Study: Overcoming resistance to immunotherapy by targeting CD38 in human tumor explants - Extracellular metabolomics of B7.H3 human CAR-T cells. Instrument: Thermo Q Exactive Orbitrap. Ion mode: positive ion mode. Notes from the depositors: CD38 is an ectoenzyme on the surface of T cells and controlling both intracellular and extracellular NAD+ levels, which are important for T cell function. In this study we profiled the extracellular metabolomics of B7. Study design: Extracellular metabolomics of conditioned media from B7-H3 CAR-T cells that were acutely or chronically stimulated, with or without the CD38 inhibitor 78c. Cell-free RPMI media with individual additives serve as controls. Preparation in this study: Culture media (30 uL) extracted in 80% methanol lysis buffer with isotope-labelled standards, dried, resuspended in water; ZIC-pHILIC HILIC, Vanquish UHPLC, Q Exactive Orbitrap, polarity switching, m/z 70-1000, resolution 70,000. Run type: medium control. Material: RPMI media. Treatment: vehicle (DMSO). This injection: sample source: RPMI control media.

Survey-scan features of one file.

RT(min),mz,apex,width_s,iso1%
1.13,178.098,1.3e6,5,-
1.13,156.113,1.3e6,5,-
1.13,238.130,1.3e6,5,-
1.13,189.114,1.3e6,5,-
1.13,161.082,1.3e6,5,-
1.13,185.104,1.3e6,5,-
1.13,180.113,1.3e6,5,-
1.13,218.104,1.3e6,5,-
1.13,144.077,1.3e6,5,-
1.13,192.125,1.3e6,5,-
1.13,250.130,1.3e6,6,-
1.13,180.088,1.2e6,5,-
1.13,204.125,1.2e6,5,-
1.13,130.098,1.2e6,5,-
1.13,123.055,1.2e6,5,-
1.13,182.104,1.2e6,5,-
1.13,222.099,1.2e6,6,-
1.13,199.119,1.1e6,5,-
1.13,246.135,1.1e6,6,-
1.13,210.099,1.1e6,10,-
1.13,247.130,1.1e6,6,-
1.13,129.066,1.1e6,5,-
1.13,196.108,1.1e6,5,-
1.13,134.071,1.1e6,5,-
1.13,212.114,1.0e6,7,-
1.13,188.093,1.0e6,5,-
1.13,259.130,1.0e6,6,-
1.13,177.077,1.0e6,5,-
1.13,113.082,1.0e6,5,-
1.13,192.088,1.0e6,5,-
1.13,196.119,1.0e6,5,-
1.13,225.135,9.8e5,7,-
1.13,216.124,9.7e5,5,-
1.13,116.082,9.7e5,5,-
1.13,155.082,9.7e5,5,-
1.13,141.102,9.7e5,5,-
1.13,248.114,9.7e5,6,-
1.13,109.076,9.6e5,5,-
1.13,127.050,9.6e5,5,-
1.13,198.099,9.6e5,5,-
1.13,221.104,9.5e5,5,-
1.13,181.072,9.4e5,5,-
1.13,219.124,9.4e5,5,-
1.13,135.067,9.4e5,5,-
1.13,233.115,9.2e5,6,-
1.13,139.062,9.2e5,5,-
1.13,182.129,9.2e5,5,-
1.13,209.140,9.2e5,7,-
1.13,245.115,9.1e5,6,-
1.13,186.088,9.0e5,5,-
1.13,157.097,8.8e5,5,-
1.13,235.119,8.8e5,5,-
1.13,262.130,8.6e5,7,-
1.13,146.093,8.5e5,5,-
1.13,108.056,8.5e5,5,-
1.13,169.072,8.5e5,5,-
1.13,152.118,8.5e5,5,-
1.13,200.103,8.2e5,5,-
1.13,154.061,8.1e5,5,-
1.13,180.077,7.9e5,5,-
1.13,194.093,7.9e5,5,-
1.13,207.088,7.8e5,5,-
1.13,174.088,7.8e5,5,-
1.13,172.072,7.7e5,5,-
1.13,239.114,7.6e5,7,-
1.13,186.124,7.5e5,5,-
1.13,198.088,7.5e5,5,-
1.13,210.135,7.5e5,10,-
1.13,127.098,7.5e5,5,-
1.13,204.088,7.4e5,5,-
1.13,273.146,7.4e5,7,-
1.13,166.109,7.3e5,6,-
1.13,243.135,7.3e5,5,-
1.13,198.124,7.3e5,5,-
1.13,234.099,7.2e5,10,-
1.13,244.119,7.2e5,5,-
1.13,162.103,7.1e5,5,-
1.13,203.104,7.1e5,5,-
1.13,229.120,7.0e5,5,-
1.13,252.109,6.9e5,7,-
1.13,121.076,6.9e5,6,-
1.13,173.103,6.8e5,5,-
1.13,230.104,6.8e5,6,-
1.13,211.181,6.8e5,56,-
1.13,217.109,6.7e5,6,-
1.13,203.093,6.6e5,5,-
1.13,187.098,6.5e5,5,-
1.13,168.088,6.5e5,5,-
1.13,115.050,6.2e5,5,-
1.13,170.129,6.2e5,5,-
1.13,208.108,6.1e5,5,-
1.13,173.082,6.1e5,5,-
1.13,199.083,6.1e5,11,-
1.13,221.140,6.1e5,8,-
1.13,196.083,6.1e5,6,-
1.13,127.062,6.1e5,6,-
1.13,123.092,6.0e5,5,-
1.13,218.140,6.0e5,8,-
1.13,214.109,5.9e5,5,-
1.13,192.113,5.9e5,5,-
1.13,212.103,5.9e5,6,-
1.13,166.061,5.8e5,7,-
1.13,120.056,5.8e5,5,-
1.13,114.103,5.7e5,5,-
1.13,130.061,5.5e5,5,-
1.13,167.082,5.5e5,5,-
1.13,153.102,5.5e5,5,-
1.13,210.124,5.4e5,5,-
1.13,230.140,5.4e5,5,-
1.13,157.109,5.3e5,5,-
1.13,139.050,5.2e5,5,-
1.13,153.066,5.2e5,5,-
1.13,107.060,5.2e5,6,-
1.13,228.124,5.2e5,5,-
1.13,176.082,5.1e5,5,-
1.13,169.097,5.1e5,5,-
1.13,206.140,5.1e5,6,-
1.13,219.135,5.1e5,5,-
1.13,241.120,5.0e5,5,-
1.13,184.072,4.9e5,6,-
1.13,100.051,4.9e5,5,-
1.13,138.077,4.8e5,7,-
1.13,249.135,4.7e5,6,-
1.13,214.119,4.7e5,6,-
1.13,162.066,4.7e5,5,-
1.13,111.067,4.6e5,5,-
1.13,159.077,4.6e5,10,-
1.13,190.098,4.5e5,5,-
1.13,150.078,4.5e5,5,-
1.13,231.124,4.3e5,5,-
1.13,135.055,4.3e5,5,-
1.13,215.104,4.2e5,5,-
1.13,245.151,4.1e5,5,-
1.13,103.087,4.1e5,5,-
1.13,173.092,4.1e5,6,-
1.13,200.093,4.1e5,5,-
1.13,194.129,4.0e5,7,-
1.13,301.141,4.0e5,5,-
1.13,239.149,3.9e5,5,-
1.13,174.078,3.9e5,5,-
1.13,162.077,3.8e5,5,-
1.13,149.071,3.8e5,5,-
1.13,159.113,3.7e5,5,-
1.31,194.118,5.3e5,69,-
1.35,137.082,2.6e6,5,-
1.35,97.076,2.0e6,5,-
1.35,154.098,1.5e6,5,-
1.35,145.097,1.0e6,5,-
1.35,102.066,1.0e6,5,-
1.35,117.066,1.0e6,5,-
1.35,123.067,8.5e5,6,-
1.35,175.098,7.8e5,6,-
1.35,169.109,7.5e5,5,-
1.35,141.077,7.2e5,5,-
1.35,103.087,5.5e5,5,-
1.35,131.082,5.4e5,5,-
1.35,87.055,4.6e5,5,-
1.35,116.082,4.2e5,5,-
1.35,89.071,4.1e5,5,-
1.35,84.056,4.0e5,5,-
1.43,98.071,3.5e6,6,-
1.43,101.071,2.2e6,5,-
1.43,137.082,2.1e6,6,-
1.43,97.076,1.2e6,6,-
1.43,117.066,7.4e5,6,-
1.43,102.066,6.3e5,5,-
1.43,141.077,5.8e5,6,-
1.47,144.982,5.2e5,108,-
1.47,194.118,5.0e5,30,-
1.61,680.480,2.2e6,10,44
1.61,663.455,2.1e6,10,44
1.61,638.337,1.8e6,9,37
1.61,637.306,1.4e6,9,32
1.61,684.203,8.9e5,12,-
1.61,934.642,8.4e5,9,56
1.61,621.311,8.4e5,9,36
1.61,554.177,7.3e5,12,52
1.61,801.553,7.3e5,10,54
1.61,702.214,7.0e5,10,64
1.61,776.233,5.1e5,10,68
1.61,610.184,4.9e5,13,59
1.61,686.202,4.4e5,12,-
1.61,531.275,4.2e5,10,37
1.63,504.325,1.4e6,10,30
1.63,119.085,9.8e5,6,-
1.63,392.288,4.5e5,21,-
1.63,463.131,4.2e5,9,-
1.65,223.064,9.0e5,16,-
1.65,480.316,3.8e5,15,-
1.67,760.585,1.7e6,17,46
1.67,486.347,1.6e6,13,26
1.67,808.586,1.4e6,16,49
1.67,786.601,1.4e6,16,40
1.67,810.601,1.1e6,17,53
1.67,171.138,1.1e6,21,-
1.67,371.101,9.5e5,10,25
1.67,834.602,9.4e5,14,53
1.67,389.112,9.0e5,14,28
1.67,297.083,8.5e5,14,-
1.67,566.303,7.5e5,12,28
1.67,806.570,7.1e5,13,55
1.67,836.616,6.4e5,15,61
1.67,758.570,6.4e5,14,46
1.67,758.222,6.3e5,14,76
1.67,782.569,5.9e5,14,46
1.67,685.204,5.8e5,13,-
1.67,425.288,5.2e5,10,-
1.67,388.379,5.1e5,12,-
1.67,784.585,5.0e5,19,53
1.67,584.243,4.2e5,14,-
1.69,714.606,2.2e6,9,44
1.69,628.183,2.1e6,13,31
1.69,703.575,1.2e6,15,43
1.69,387.311,9.5e5,16,19
1.69,369.352,8.6e5,17,34
1.69,424.364,8.5e5,15,-
1.69,468.390,7.8e5,14,-
1.69,427.304,6.9e5,20,34
1.69,742.637,6.2e5,9,45
1.69,512.417,6.0e5,16,27
1.69,380.337,5.7e5,15,-
1.69,556.442,5.4e5,17,-
1.69,713.609,5.2e5,8,-
1.69,450.380,4.7e5,12,-
1.69,600.469,4.5e5,15,-
1.70,686.574,2.4e6,9,40
1.70,788.616,6.7e5,14,52
1.70,390.322,6.5e5,16,-
1.70,685.577,5.4e5,9,-
1.70,313.274,4.9e5,18,-
1.70,373.295,4.7e5,15,-
1.70,701.560,4.5e5,14,43
1.70,405.321,4.0e5,16,-
1.72,422.348,1.1e6,16,25
1.72,343.154,1.1e6,16,-
1.72,355.284,8.8e5,17,-
1.72,452.285,7.6e5,16,-
1.72,770.501,6.1e5,12,-
1.72,357.147,5.9e5,14,-
1.72,811.668,4.9e5,14,-
1.72,395.277,3.7e5,16,-
1.74,362.290,1.5e6,16,22
1.74,282.142,4.7e5,16,-
1.76,295.118,6.7e5,15,-
1.76,415.183,4.0e5,10,-
1.78,327.008,1.4e6,13,-
1.78,327.232,1.2e6,13,28
1.78,345.264,1.0e6,16,25
1.78,378.264,8.3e5,13,-
1.78,107.086,5.0e5,16,-
1.80,327.253,3.3e6,15,21
1.80,135.081,1.7e6,16,12
1.80,484.191,1.2e6,12,32
1.80,367.246,1.1e6,15,18
1.80,275.113,8.5e5,13,-
1.80,299.222,4.2e5,10,-
1.80,398.242,3.9e5,16,-
1.82,437.194,3.5e6,15,27
1.82,118.065,3.3e6,14,9
1.82,281.138,2.9e6,16,-
1.82,536.213,2.1e6,15,32
1.82,105.034,1.8e6,14,-
1.82,329.005,1.5e6,12,-
1.82,460.270,1.4e6,15,30
1.82,387.193,1.4e6,15,23
1.82,441.208,1.2e6,15,30
1.82,453.168,1.1e6,15,-
1.82,343.227,9.7e5,14,-
1.82,397.201,8.9e5,15,-
1.82,360.181,8.6e5,15,-
1.82,383.219,7.7e5,14,-
1.82,380.280,7.7e5,12,-
1.82,303.232,7.5e5,12,-
1.82,473.265,7.0e5,16,-
1.82,325.216,6.2e5,14,31
1.82,345.243,5.7e5,13,-
1.82,301.216,5.4e5,14,-
1.82,271.227,5.2e5,12,-
1.82,353.079,5.1e5,12,-
1.82,343.188,5.0e5,14,-
1.82,519.186,4.8e5,14,-
1.82,279.232,4.7e5,12,-
1.82,331.002,4.6e5,12,-
1.82,159.065,4.4e5,10,-
1.82,98.984,4.0e5,13,-
1.82,330.264,3.9e5,10,-
1.82,356.279,3.7e5,12,-
1.84,524.373,2.6e6,18,30
1.84,570.356,2.3e6,17,35
1.84,568.340,1.7e6,17,-
1.84,359.221,8.4e5,12,-
1.84,500.278,8.1e5,15,25
1.84,297.242,7.9e5,10,-
1.84,276.196,7.5e5,9,-
1.84,361.237,6.3e5,12,-
1.84,483.251,6.0e5,14,49
1.84,371.047,4.9e5,12,-
1.84,385.235,4.9e5,12,-
1.84,341.211,4.8e5,13,-
1.84,666.434,4.6e5,13,-
1.84,441.240,4.5e5,9,-
1.84,510.357,4.4e5,12,-
1.84,518.276,4.3e5,14,-
1.84,634.375,4.0e5,13,-
1.84,485.268,4.0e5,12,-
1.84,235.165,3.8e5,9,-
1.84,299.258,3.8e5,13,-
1.86,106.014,3.2e6,10,-
1.86,162.076,2.2e6,9,-
1.86,458.235,1.4e6,16,22
1.86,240.121,1.1e6,8,-
1.86,459.251,1.0e6,13,-
1.86,546.356,9.0e5,15,36
1.86,476.278,8.7e5,13,34
1.86,351.180,8.4e5,8,-
1.86,243.183,8.2e5,13,28
1.86,319.227,8.0e5,14,-
1.86,335.221,7.8e5,9,-
1.86,337.236,7.1e5,9,-
1.86,345.275,6.9e5,8,-
1.86,457.239,6.3e5,16,-
1.86,238.180,6.3e5,9,-
1.86,321.242,5.3e5,15,-
1.86,147.040,5.2e5,7,-
1.86,267.195,5.2e5,12,-
1.86,280.137,5.1e5,8,-
1.86,535.217,5.0e5,16,-
1.86,357.206,4.9e5,12,-
1.86,437.267,4.6e5,13,-
1.86,359.164,3.9e5,9,-
1.86,290.171,3.8e5,9,-
1.88,104.107,2.7e6,12,-
1.88,316.212,1.6e6,10,-
1.88,239.128,1.0e6,9,-
1.88,235.154,6.4e5,8,-
1.88,86.097,6.4e5,20,-
1.88,320.170,5.4e5,7,-
1.88,396.275,5.3e5,9,-
1.88,487.281,4.4e5,17,-
1.88,220.170,3.9e5,9,-
1.90,192.138,1.6e6,9,-
1.90,98.071,1.6e6,9,-
1.90,101.071,9.7e5,7,-
1.90,390.071,6.6e5,6,-
1.90,296.131,6.4e5,8,-
1.90,371.327,5.0e5,6,-
1.90,398.290,5.0e5,8,-
1.90,285.206,4.5e5,9,-
1.90,167.107,4.1e5,5,-
1.92,112.087,3.1e6,6,-
1.92,137.082,1.8e6,5,-
1.92,331.248,1.6e6,7,-
1.92,140.082,1.5e6,9,-
1.92,544.341,1.4e6,17,-
1.92,353.230,1.4e6,7,-
1.92,295.227,1.3e6,13,-
1.92,110.071,1.2e6,8,-
1.92,151.098,1.0e6,5,-
1.92,313.237,9.7e5,9,-
1.92,125.082,9.5e5,9,-
1.92,136.087,9.4e5,5,-
1.92,181.108,7.2e5,5,-
1.92,490.323,6.9e5,9,-
1.92,454.294,5.8e5,10,-
1.92,279.134,5.3e5,5,-
1.92,375.216,5.1e5,8,-
1.92,139.098,5.0e5,8,-
1.92,319.074,4.7e5,5,-
1.92,233.078,4.2e5,5,-
1.92,145.097,4.0e5,7,-
1.94,494.325,2.8e6,20,27
1.94,608.386,2.0e6,10,34
1.94,652.412,2.0e6,13,-
1.94,251.185,1.7e6,9,-
1.94,446.297,1.1e6,10,-
1.94,696.437,9.7e5,15,-
1.94,349.122,9.2e5,8,-
1.94,606.345,8.9e5,12,-
1.94,180.066,8.1e5,5,-
1.95,564.359,2.8e6,13,-
1.95,517.331,2.3e6,13,-
1.95,500.305,1.0e6,14,-
1.95,163.133,8.2e5,8,-
1.95,220.133,5.9e5,6,-
1.97,464.283,1.8e6,13,-
1.97,505.213,1.7e6,15,-
1.97,76.797,1.4e6,9,-
1.97,482.294,9.5e5,14,-
1.97,160.058,8.6e5,9,-
1.97,210.149,7.6e5,16,-
1.97,211.097,6.3e5,7,-
1.97,76.908,6.1e5,11,-
1.99,393.160,1.8e6,9,-
1.99,115.037,1.1e6,7,-
1.99,92.057,8.9e5,7,-
1.99,70.065,7.2e5,9,-
1.99,115.034,5.7e5,5,-
2.01,76.798,3.4e6,7,-
2.01,669.205,3.1e6,10,48
2.01,198.053,2.8e6,9,-
